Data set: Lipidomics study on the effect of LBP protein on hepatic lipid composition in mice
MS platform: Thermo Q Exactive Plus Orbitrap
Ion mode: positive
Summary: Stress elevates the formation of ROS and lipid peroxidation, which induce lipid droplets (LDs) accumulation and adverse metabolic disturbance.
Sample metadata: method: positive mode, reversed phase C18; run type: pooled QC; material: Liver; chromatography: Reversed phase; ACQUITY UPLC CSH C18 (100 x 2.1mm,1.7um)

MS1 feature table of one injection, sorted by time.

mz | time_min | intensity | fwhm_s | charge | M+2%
1518.1443 | 10.33 | 3.0e6 | 4 | 1 | -
1520.1007 | 10.35 | 1.1e7 | 5 | 1 | 57
874.7841 | 10.35 | 7.1e6 | 4 | 1 | -
1496.1030 | 10.35 | 6.5e6 | 5 | 1 | 41
764.5220 | 10.35 | 5.6e6 | 37 | - | -
594.5812 | 10.35 | 4.4e6 | 6 | 1 | -
845.6717 | 10.35 | 3.2e6 | 7 | 1 | -
848.7677 | 10.35 | 2.5e6 | 12 | - | -
872.7677 | 10.35 | 2.1e6 | 17 | - | -
1504.1255 | 10.35 | 1.8e6 | 4 | 1 | -
898.7824 | 10.35 | 1.8e6 | 13 | - | -
797.6535 | 10.37 | 1.1e7 | 6 | 1 | -
766.5350 | 10.37 | 7.7e6 | 13 | 1 | -
1550.1123 | 10.37 | 4.2e6 | 5 | 1 | -
1568.1591 | 10.37 | 3.5e6 | 6 | 1 | 44
840.6341 | 10.37 | 2.9e6 | 14 | - | -
802.5743 | 10.37 | 2.6e6 | 6 | 1 | -
1464.1318 | 10.37 | 2.5e6 | 5 | 1 | -
831.6557 | 10.37 | 1.8e6 | 7 | - | -
803.6233 | 10.37 | 1.7e6 | 6 | - | -
206.1506 | 10.37 | 1.6e6 | 6 | - | -
1526.1151 | 10.37 | 1.3e6 | 18 | 1 | -
829.6779 | 10.39 | 2.5e6 | 5 | - | -
613.4801 | 10.39 | 2.2e6 | 7 | - | -
591.4976 | 10.39 | 1.9e6 | 5 | - | -
632.5251 | 10.39 | 1.7e6 | 16 | - | -
850.6297 | 10.41 | 5.9e6 | 6 | 1 | -
726.5416 | 10.41 | 3.4e6 | 5 | - | -
771.6355 | 10.41 | 3.1e6 | 6 | - | -
610.5318 | 10.41 | 2.4e6 | 6 | 1 | -
742.5706 | 10.41 | 1.4e6 | 8 | - | -
623.5032 | 10.42 | 2.8e6 | 11 | 1 | -
756.5521 | 10.42 | 1.6e6 | 14 | - | -
679.4696 | 10.43 | 1.1e7 | 7 | 1 | -
311.2361 | 10.43 | 5.0e6 | 9 | 1 | -
768.5832 | 10.43 | 4.5e6 | 5 | - | -
764.5703 | 10.43 | 3.1e6 | 12 | 1 | -
708.5112 | 10.43 | 1.6e6 | 8 | - | -
750.5559 | 10.43 | 1.3e6 | 20 | - | -
663.4531 | 10.45 | 1.3e7 | 5 | 1 | 8
672.5550 | 10.45 | 6.2e6 | 5 | 1 | -
688.5813 | 10.45 | 4.1e6 | 5 | - | -
335.2570 | 10.45 | 2.3e6 | 20 | - | -
836.5422 | 10.45 | 1.2e6 | 29 | - | -
385.2728 | 10.47 | 1.1e7 | 8 | 1 | -
596.5242 | 10.47 | 1.0e7 | 5 | 1 | -
1073.3071 | 10.47 | 2.3e6 | 4 | 1 | -
625.5182 | 10.47 | 2.3e6 | 5 | - | -
293.2257 | 10.47 | 1.6e6 | 9 | - | -
741.5251 | 10.47 | 1.1e6 | 20 | - | -
274.2732 | 10.47 | 1.1e6 | 12 | - | -
601.4793 | 10.47 | 1.1e6 | 5 | - | -
810.6444 | 10.47 | 8.6e5 | 10 | - | -
643.5286 | 10.48 | 1.2e7 | 6 | 1 | 20
534.5235 | 10.48 | 1.0e7 | 6 | 1 | -
649.5179 | 10.48 | 4.8e6 | 7 | 1 | -
820.5827 | 10.48 | 3.7e6 | 10 | - | -
363.2885 | 10.48 | 2.8e6 | 6 | - | -
523.4499 | 10.48 | 2.1e6 | 8 | - | -
520.5075 | 10.48 | 8.9e5 | 20 | - | -
705.4844 | 10.50 | 1.4e7 | 8 | 1 | 15
822.6354 | 10.50 | 1.2e7 | 7 | 1 | -
818.6012 | 10.50 | 3.4e6 | 6 | 1 | -
647.5429 | 10.50 | 1.0e6 | 6 | - | -
540.5336 | 10.51 | 4.0e6 | 6 | - | -
765.5252 | 10.51 | 2.5e6 | 37 | - | -
740.5217 | 10.51 | 2.0e6 | 33 | - | -
804.5497 | 10.51 | 1.8e6 | 9 | - | -
742.5365 | 10.51 | 1.1e6 | 23 | - | -
754.5724 | 10.53 | 1.3e7 | 6 | 1 | -
770.6038 | 10.53 | 5.6e6 | 6 | 1 | -
1538.1132 | 10.54 | 2.6e6 | 8 | 1 | -
1576.1293 | 10.54 | 1.3e6 | 10 | 1 | 48
804.5881 | 10.54 | 9.0e5 | 8 | - | -
766.6097 | 10.56 | 8.4e6 | 7 | 1 | -
736.5856 | 10.56 | 5.4e6 | 6 | 1 | -
1588.1275 | 10.56 | 4.3e6 | 4 | 1 | 55
816.5491 | 10.56 | 3.4e6 | 6 | 1 | -
653.5499 | 10.56 | 3.1e6 | 5 | 1 | -
200.1505 | 10.56 | 2.4e6 | 7 | - | -
1594.1766 | 10.56 | 2.2e6 | 4 | 1 | 52
200.4017 | 10.56 | 1.1e6 | 6 | - | -
1580.1592 | 10.56 | 9.5e5 | 9 | - | -
822.5959 | 10.58 | 6.3e6 | 8 | 1 | -
780.5843 | 10.58 | 6.1e6 | 16 | 1 | -
1564.1282 | 10.58 | 5.3e6 | 5 | 1 | 55
888.6454 | 10.58 | 3.5e6 | 6 | 1 | 26
1562.1146 | 10.58 | 2.3e6 | 7 | 1 | -
676.5277 | 10.58 | 2.1e6 | 6 | - | -
821.5863 | 10.58 | 1.9e6 | 10 | - | -
200.1562 | 10.58 | 1.6e6 | 8 | - | -
1582.1745 | 10.58 | 1.4e6 | 7 | 1 | -
587.5031 | 10.58 | 1.2e6 | 6 | - | -
860.6126 | 10.60 | 5.4e6 | 7 | 1 | -
1540.1253 | 10.60 | 3.4e6 | 5 | 1 | -
629.5502 | 10.60 | 3.0e6 | 6 | 1 | -
209.6542 | 10.60 | 2.3e6 | 6 | - | -
1608.1912 | 10.60 | 2.2e6 | 4 | - | -
1570.1734 | 10.60 | 1.5e6 | 5 | 1 | -
209.6606 | 10.60 | 1.4e6 | 5 | - | -
209.9052 | 10.60 | 1.2e6 | 6 | - | -
756.5518 | 10.60 | 1.1e6 | 15 | - | -
627.4961 | 10.62 | 2.0e6 | 9 | 1 | -
765.5760 | 10.62 | 1.4e6 | 10 | - | -
550.6276 | 10.62 | 1.2e6 | 6 | - | -
1606.1765 | 10.62 | 9.0e5 | 8 | - | -
620.4883 | 10.63 | 5.1e6 | 4 | 1 | -
848.6521 | 10.63 | 4.6e6 | 8 | 1 | -
597.4116 | 10.63 | 3.5e6 | 6 | 1 | -
832.5817 | 10.63 | 2.5e6 | 29 | - | -
732.5532 | 10.65 | 1.1e7 | 8 | 1 | -
712.2342 | 10.65 | 8.7e6 | 5 | 1 | 50
759.6332 | 10.65 | 7.1e6 | 6 | 1 | -
715.5268 | 10.65 | 3.0e6 | 6 | 1 | -
584.5606 | 10.65 | 1.7e6 | 5 | - | -
738.5997 | 10.65 | 1.7e6 | 6 | 1 | -
669.1784 | 10.65 | 1.7e6 | 5 | - | -
1546.1153 | 10.65 | 1.6e6 | 4 | 1 | 66
578.5496 | 10.65 | 1.6e6 | 5 | - | -
780.5486 | 10.65 | 1.2e6 | 21 | 1 | -
203.1507 | 10.65 | 9.1e5 | 8 | - | -
724.5253 | 10.65 | 8.8e5 | 9 | - | -
1522.1168 | 10.67 | 3.0e6 | 6 | 1 | 44
742.6158 | 10.67 | 2.2e6 | 5 | - | -
502.2917 | 10.67 | 1.9e6 | 4 | - | -
1520.1026 | 10.67 | 1.5e6 | 5 | 1 | -
853.6761 | 10.67 | 1.4e6 | 6 | - | -
1455.0976 | 10.67 | 1.1e6 | 5 | - | -
484.2813 | 10.67 | 1.1e6 | 5 | - | -
1590.1803 | 10.67 | 1.1e6 | 5 | 1 | 58
1539.1413 | 10.67 | 1.0e6 | 6 | - | -
1550.1135 | 10.67 | 9.1e5 | 6 | - | -
539.4456 | 10.67 | 8.8e5 | 5 | - | -
1504.1077 | 10.69 | 5.6e6 | 5 | 1 | 51
774.5404 | 10.69 | 5.0e6 | 6 | 1 | -
1534.1197 | 10.69 | 4.1e6 | 5 | 1 | 59
804.5498 | 10.69 | 2.4e6 | 8 | - | -
1530.1282 | 10.69 | 1.8e6 | 6 | 1 | -
747.6410 | 10.69 | 1.8e6 | 5 | 1 | -
799.6386 | 10.69 | 1.8e6 | 8 | - | -
641.5497 | 10.69 | 1.7e6 | 4 | 1 | -
1552.1369 | 10.69 | 1.2e6 | 6 | 1 | 70
1560.1285 | 10.69 | 1.1e6 | 5 | - | -
864.6432 | 10.71 | 1.2e7 | 12 | 1 | 15
642.5814 | 10.71 | 4.2e6 | 4 | 1 | -
1161.7342 | 10.71 | 1.1e6 | 11 | - | -
301.2153 | 10.72 | 8.0e6 | 6 | 1 | -
809.5848 | 10.72 | 3.9e6 | 28 | - | -
574.4826 | 10.72 | 1.7e6 | 7 | - | -
820.6202 | 10.72 | 1.5e6 | 6 | 1 | -
834.6379 | 10.72 | 1.2e6 | 6 | - | -
728.5581 | 10.74 | 1.4e7 | 6 | 1 | -
806.6318 | 10.74 | 1.1e6 | 4 | - | -
903.8183 | 10.74 | 9.4e5 | 15 | - | -
714.6033 | 10.76 | 1.0e7 | 6 | 1 | -
707.5020 | 10.76 | 4.5e6 | 6 | 1 | 19
648.5562 | 10.76 | 4.0e6 | 8 | 1 | -
523.5078 | 10.76 | 2.3e6 | 6 | - | -
600.5070 | 10.76 | 2.3e6 | 14 | - | -
523.4500 | 10.76 | 2.2e6 | 10 | 1 | -
541.4602 | 10.76 | 2.1e6 | 7 | 1 | -
1514.1475 | 10.76 | 1.5e6 | 5 | 1 | -
1178.7609 | 10.76 | 1.5e6 | 15 | 1 | -
1162.7338 | 10.76 | 8.6e5 | 6 | - | -
669.5450 | 10.78 | 1.2e7 | 6 | 1 | -
337.2729 | 10.78 | 7.7e6 | 7 | 1 | -
850.6287 | 10.78 | 4.3e6 | 8 | 1 | -
1524.1922 | 10.78 | 4.1e6 | 5 | 1 | -
807.6346 | 10.78 | 3.8e6 | 6 | 1 | -
389.3043 | 10.78 | 3.5e6 | 5 | - | -
800.5534 | 10.78 | 1.5e6 | 7 | - | -
617.5136 | 10.79 | 1.2e7 | 7 | 1 | 11
1550.2048 | 10.79 | 6.1e6 | 7 | 1 | 38
1470.8997 | 10.79 | 4.8e6 | 6 | 1 | 32
655.4699 | 10.79 | 4.1e6 | 9 | 1 | -
742.6118 | 10.79 | 2.7e6 | 5 | - | -
944.7031 | 10.79 | 2.2e6 | 7 | 1 | -
1540.1571 | 10.79 | 1.0e6 | 10 | - | -
313.2730 | 10.82 | 1.6e7 | 7 | 1 | -
781.6215 | 10.82 | 5.2e6 | 6 | 1 | -
918.6849 | 10.82 | 5.2e6 | 6 | 1 | -
287.2361 | 10.82 | 2.4e6 | 7 | - | -
705.5616 | 10.82 | 1.2e6 | 8 | - | -
269.2257 | 10.82 | 1.1e6 | 15 | - | -
584.5237 | 10.83 | 1.4e7 | 5 | 1 | -
826.6303 | 10.83 | 7.9e6 | 6 | 1 | -
681.4845 | 10.83 | 4.8e6 | 8 | 1 | -
361.2728 | 10.83 | 4.6e6 | 8 | 1 | -
589.4799 | 10.83 | 4.5e6 | 5 | - | -
672.5566 | 10.83 | 3.7e6 | 11 | - | -
1547.2491 | 10.83 | 3.2e6 | 6 | - | -
625.5183 | 10.83 | 2.9e6 | 7 | 1 | -
549.4862 | 10.83 | 1.9e6 | 7 | - | -
1557.1584 | 10.85 | 1.1e6 | 8 | - | -
1542.1788 | 10.87 | 1.7e6 | 8 | - | -
1453.1200 | 10.87 | 1.5e6 | 7 | - | -
873.7717 | 10.87 | 1.1e6 | 22 | - | -
780.5900 | 10.88 | 6.4e6 | 6 | 1 | -
826.5688 | 10.88 | 2.4e6 | 13 | 1 | -
850.7821 | 10.88 | 2.1e6 | 11 | 1 | -
1546.1791 | 10.88 | 1.9e6 | 6 | - | -
1516.1664 | 10.88 | 1.9e6 | 7 | - | -
901.8010 | 10.88 | 1.6e6 | 18 | - | -
898.7817 | 10.88 | 1.5e6 | 23 | - | -
1598.2018 | 10.88 | 1.2e6 | 9 | - | -
864.6450 | 10.90 | 1.3e7 | 7 | 1 | 21
669.5446 | 10.90 | 8.9e6 | 5 | - | -
1584.1913 | 10.90 | 7.0e6 | 5 | 1 | 63
766.5741 | 10.90 | 3.2e6 | 15 | 1 | -
970.7146 | 10.90 | 2.8e6 | 4 | - | -
387.2884 | 10.90 | 2.7e6 | 11 | - | -
823.6387 | 10.90 | 1.9e6 | 3 | - | -
651.5344 | 10.90 | 1.5e6 | 14 | - | -
1627.2393 | 10.90 | 1.2e6 | 4 | - | -
820.5821 | 10.92 | 1.2e7 | 5 | 1 | -
714.5996 | 10.92 | 4.9e6 | 5 | - | -
1599.2800 | 10.92 | 3.4e6 | 5 | 1 | -
734.6042 | 10.92 | 3.1e6 | 9 | 1 | -
202.9195 | 10.92 | 2.4e6 | 8 | - | -
822.6330 | 10.92 | 1.9e6 | 9 | - | -
655.5665 | 10.92 | 1.7e6 | 5 | - | -
202.9135 | 10.94 | 5.1e6 | 6 | - | -
311.2572 | 10.94 | 3.5e6 | 9 | 1 | -
203.1643 | 10.94 | 2.5e6 | 6 | - | -
818.5637 | 10.94 | 1.8e6 | 6 | 1 | -
695.5606 | 10.94 | 1.3e6 | 10 | - | -
203.1702 | 10.94 | 1.3e6 | 6 | - | -
817.6788 | 10.94 | 1.2e6 | 5 | - | -
522.5966 | 10.95 | 3.8e6 | 7 | 1 | -
780.6249 | 10.95 | 2.0e6 | 8 | - | -
1558.1702 | 10.95 | 1.2e6 | 11 | - | -
803.6624 | 10.95 | 1.2e6 | 6 | - | -
737.5880 | 10.95 | 9.4e5 | 8 | - | -
833.6495 | 10.97 | 1.0e7 | 10 | 1 | 13
724.5625 | 10.97 | 1.3e6 | 4 | - | -
1204.7754 | 10.99 | 1.3e7 | 22 | 1 | 31
807.6346 | 10.99 | 3.7e6 | 5 | - | -
1169.7394 | 10.99 | 1.6e6 | 12 | - | -
1602.2370 | 10.99 | 1.3e6 | 10 | 1 | -
203.6601 | 10.99 | 1.1e6 | 5 | - | -
1178.7631 | 10.99 | 9.5e5 | 5 | - | -
836.6115 | 11.01 | 9.2e6 | 6 | 1 | -
844.6426 | 11.01 | 9.0e6 | 6 | 1 | -
1187.7486 | 11.01 | 7.9e6 | 21 | 1 | 28
599.5026 | 11.01 | 5.0e6 | 23 | - | -
822.5961 | 11.01 | 3.4e6 | 10 | 1 | -
798.6346 | 11.01 | 3.2e6 | 7 | 1 | -
890.6612 | 11.01 | 3.0e6 | 5 | 1 | -
736.5838 | 11.01 | 2.1e6 | 5 | - | -
203.6544 | 11.01 | 1.7e6 | 5 | - | -
438.4659 | 11.01 | 1.3e6 | 4 | - | -
1230.7886 | 11.01 | 1.2e6 | 23 | - | -
672.5561 | 11.03 | 1.2e7 | 5 | 1 | 15
872.6505 | 11.03 | 2.4e6 | 5 | 1 | -
664.4558 | 11.03 | 2.1e6 | 20 | - | -
1209.7315 | 11.03 | 9.7e5 | 9 | - | -
1208.0006 | 11.04 | 1.4e7 | 5 | 1 | 35
538.5192 | 11.04 | 6.3e6 | 6 | 1 | -
267.2103 | 11.04 | 4.9e6 | 6 | 1 | -
698.5701 | 11.04 | 4.6e6 | 8 | 1 | -
541.4608 | 11.04 | 1.8e6 | 4 | - | -
301.2156 | 11.04 | 1.4e6 | 6 | - | -
813.5436 | 11.04 | 1.2e6 | 6 | - | -
833.5851 | 11.04 | 1.1e6 | 5 | - | -
263.2364 | 11.06 | 5.8e6 | 10 | 1 | -
824.6521 | 11.06 | 3.4e6 | 7 | 1 | -
245.2259 | 11.06 | 2.2e6 | 10 | - | -
339.2792 | 11.06 | 1.6e6 | 4 | - | -
523.4497 | 11.06 | 1.5e6 | 6 | - | -
846.6359 | 11.08 | 1.2e7 | 7 | 1 | 18
730.5735 | 11.08 | 7.8e6 | 6 | 1 | -
1181.0377 | 11.08 | 5.2e6 | 4 | 1 | -
264.2680 | 11.08 | 4.6e6 | 5 | - | -
530.5278 | 11.08 | 4.2e6 | 7 | 1 | -
282.2785 | 11.08 | 1.6e6 | 5 | - | -
331.2837 | 11.08 | 9.6e5 | 4 | - | -
778.5726 | 11.09 | 1.3e7 | 6 | 1 | -
840.6430 | 11.09 | 1.1e7 | 16 | 1 | 12
1234.0168 | 11.09 | 5.0e6 | 10 | 1 | -
828.6467 | 11.09 | 3.4e6 | 7 | 1 | -
1207.0530 | 11.09 | 3.3e6 | 5 | 1 | -
720.5533 | 11.11 | 1.3e7 | 7 | 1 | -
274.2733 | 11.11 | 2.1e6 | 25 | - | -
301.2255 | 11.13 | 3.0e6 | 11 | - | -
793.6111 | 11.13 | 2.5e6 | 8 | 1 | -
265.2519 | 11.13 | 1.8e6 | 5 | - | -
282.9136 | 11.13 | 1.7e6 | 6 | - | -
636.8492 | 11.14 | 2.9e6 | 7 | - | -
1260.0312 | 11.16 | 1.3e7 | 7 | 1 | 36
665.5894 | 11.16 | 5.0e6 | 20 | 1 | -
806.6478 | 11.16 | 2.3e6 | 14 | - | -
852.6465 | 11.16 | 1.6e6 | 6 | - | -
358.3669 | 11.16 | 8.5e5 | 18 | - | -
754.5739 | 11.18 | 7.6e6 | 9 | 1 | -
777.6163 | 11.18 | 2.7e6 | 12 | - | -
850.7830 | 11.19 | 1.9e6 | 31 | - | -
849.7720 | 11.19 | 1.2e6 | 12 | - | -
605.5501 | 11.21 | 5.2e6 | 5 | 1 | -
1492.1280 | 11.21 | 2.6e6 | 5 | - | -
782.6483 | 11.21 | 2.2e6 | 6 | 1 | -
822.5989 | 11.23 | 7.2e6 | 6 | 1 | -
665.5094 | 11.23 | 4.8e6 | 9 | 1 | -
787.6652 | 11.23 | 4.2e6 | 8 | 1 | -
778.6154 | 11.23 | 3.4e6 | 6 | 1 | -
717.5402 | 11.23 | 3.3e6 | 4 | 1 | -
832.6630 | 11.23 | 2.3e6 | 10 | 1 | -
774.6560 | 11.23 | 2.2e6 | 5 | - | -
681.4847 | 11.23 | 1.5e6 | 11 | - | -
695.5607 | 11.23 | 9.2e5 | 5 | - | -
592.5657 | 11.25 | 1.6e7 | 5 | 1 | 8
618.5819 | 11.25 | 1.2e7 | 6 | 1 | 12
756.6327 | 11.25 | 1.0e7 | 5 | 1 | 12
574.5542 | 11.25 | 7.6e6 | 5 | 1 | 10
600.5715 | 11.25 | 5.4e6 | 6 | 1 | -
874.6661 | 11.25 | 3.7e6 | 7 | 1 | -
766.5735 | 11.25 | 3.2e6 | 5 | 1 | -
614.5478 | 11.25 | 2.8e6 | 5 | - | -
674.5701 | 11.25 | 2.3e6 | 6 | - | -
738.6258 | 11.25 | 1.9e6 | 7 | - | -
641.5630 | 11.25 | 1.3e6 | 5 | - | -
716.5576 | 11.25 | 1.1e6 | 6 | - | -
1542.1445 | 11.25 | 1.0e6 | 4 | - | -
740.6142 | 11.25 | 9.7e5 | 11 | - | -
714.5996 | 11.26 | 9.6e6 | 9 | 1 | 13
761.6511 | 11.26 | 9.0e6 | 7 | 1 | 12
669.5437 | 11.26 | 4.7e6 | 5 | 1 | -
780.5884 | 11.26 | 4.3e6 | 8 | 1 | -
365.3041 | 11.26 | 2.3e6 | 5 | - | -
1148.3238 | 11.26 | 1.6e6 | 5 | 1 | -
1146.3225 | 11.26 | 1.6e6 | 5 | - | -
387.2883 | 11.26 | 1.3e6 | 5 | - | -
651.5347 | 11.26 | 8.4e5 | 7 | - | -
710.5929 | 11.28 | 4.2e6 | 6 | 1 | -
707.5004 | 11.28 | 3.5e6 | 6 | 1 | 26
267.2101 | 11.28 | 1.0e6 | 8 | - | -
1286.0451 | 11.28 | 1.0e6 | 12 | 1 | -
824.6512 | 11.30 | 6.4e6 | 8 | 1 | 13
523.4495 | 11.30 | 2.7e6 | 6 | 1 | -
541.4605 | 11.30 | 2.4e6 | 6 | 1 | -
1506.8966 | 11.30 | 1.9e6 | 6 | 1 | -
586.5181 | 11.30 | 1.2e6 | 4 | 1 | -
666.6388 | 11.30 | 9.5e5 | 6 | - | -
1484.9172 | 11.32 | 9.2e6 | 6 | 1 | 37
1501.9442 | 11.32 | 3.6e6 | 5 | 1 | 32
900.7992 | 11.32 | 2.5e6 | 36 | 1 | -
676.5293 | 11.32 | 2.3e6 | 5 | 1 | -
1146.7721 | 11.32 | 1.4e6 | 6 | 1 | -
269.2255 | 11.32 | 1.2e6 | 5 | - | -
660.5085 | 11.32 | 9.5e5 | 4 | - | -
765.5764 | 11.32 | 9.1e5 | 37 | - | -
896.7673 | 11.32 | 8.7e5 | 10 | - | -
776.6149 | 11.34 | 1.2e7 | 6 | 1 | -
808.6639 | 11.34 | 9.3e6 | 7 | 1 | 14
746.6051 | 11.34 | 4.1e6 | 6 | 1 | -
830.6466 | 11.34 | 2.6e6 | 7 | 1 | -
818.6402 | 11.34 | 2.1e6 | 8 | 1 | -
790.6566 | 11.34 | 1.4e6 | 6 | 1 | -
879.8180 | 11.34 | 1.2e6 | 30 | - | -
644.5970 | 11.36 | 1.5e7 | 5 | 1 | 11
813.6823 | 11.36 | 1.1e7 | 6 | 1 | 14
821.6490 | 11.36 | 9.2e6 | 5 | - | -
626.5871 | 11.36 | 5.3e6 | 5 | 1 | -
666.5779 | 11.36 | 4.0e6 | 5 | 1 | 9
736.6082 | 11.36 | 2.3e6 | 8 | 1 | 99
990.7448 | 11.36 | 1.8e6 | 5 | 1 | -
864.6453 | 11.36 | 1.3e6 | 11 | 1 | -
764.6383 | 11.36 | 1.1e6 | 6 | 1 | -
900.6831 | 11.36 | 1.1e6 | 6 | 1 | -
200.1644 | 11.36 | 1.0e6 | 6 | - | -
932.7017 | 11.37 | 1.7e6 | 8 | 1 | -
782.6476 | 11.37 | 1.3e6 | 5 | 1 | -
853.6767 | 11.37 | 9.8e5 | 8 | 1 | -
648.5557 | 11.39 | 1.1e7 | 6 | 1 | -
690.6024 | 11.39 | 8.6e6 | 7 | 1 | 9
645.5446 | 11.39 | 7.6e6 | 6 | 1 | 11
653.5112 | 11.39 | 2.9e6 | 5 | 1 | -
363.2884 | 11.39 | 2.2e6 | 8 | 1 | -
772.6202 | 11.39 | 1.6e6 | 11 | - | -
799.5972 | 11.39 | 1.4e6 | 20 | - | -
805.6776 | 11.41 | 1.3e7 | 7 | 1 | 14
795.6344 | 11.41 | 8.6e6 | 6 | 1 | 11
683.5009 | 11.41 | 6.2e6 | 7 | 1 | 13
830.6051 | 11.41 | 5.4e6 | 6 | 1 | -
627.5345 | 11.41 | 3.6e6 | 9 | 1 | 10
822.6350 | 11.43 | 1.2e7 | 5 | 1 | -
840.6460 | 11.43 | 8.9e6 | 8 | 1 | 18
674.5713 | 11.43 | 4.5e6 | 7 | 1 | 22
598.5409 | 11.43 | 3.0e6 | 7 | 1 | -
603.4956 | 11.43 | 2.8e6 | 7 | 1 | -
768.5888 | 11.43 | 1.1e6 | 7 | 1 | -
878.6611 | 11.43 | 9.6e5 | 4 | 1 | -
1265.8456 | 11.43 | 9.5e5 | 5 | 1 | -
835.6028 | 11.45 | 8.1e6 | 4 | - | -
876.7994 | 11.45 | 5.8e6 | 33 | 1 | -
644.5614 | 11.45 | 5.1e6 | 6 | - | -
902.8145 | 11.45 | 3.4e6 | 29 | 1 | -
682.5395 | 11.45 | 2.5e6 | 4 | 1 | -
904.8292 | 11.45 | 2.2e6 | 36 | 1 | -
740.5214 | 11.45 | 2.0e6 | 12 | 1 | -
716.5221 | 11.45 | 1.7e6 | 4 | - | -
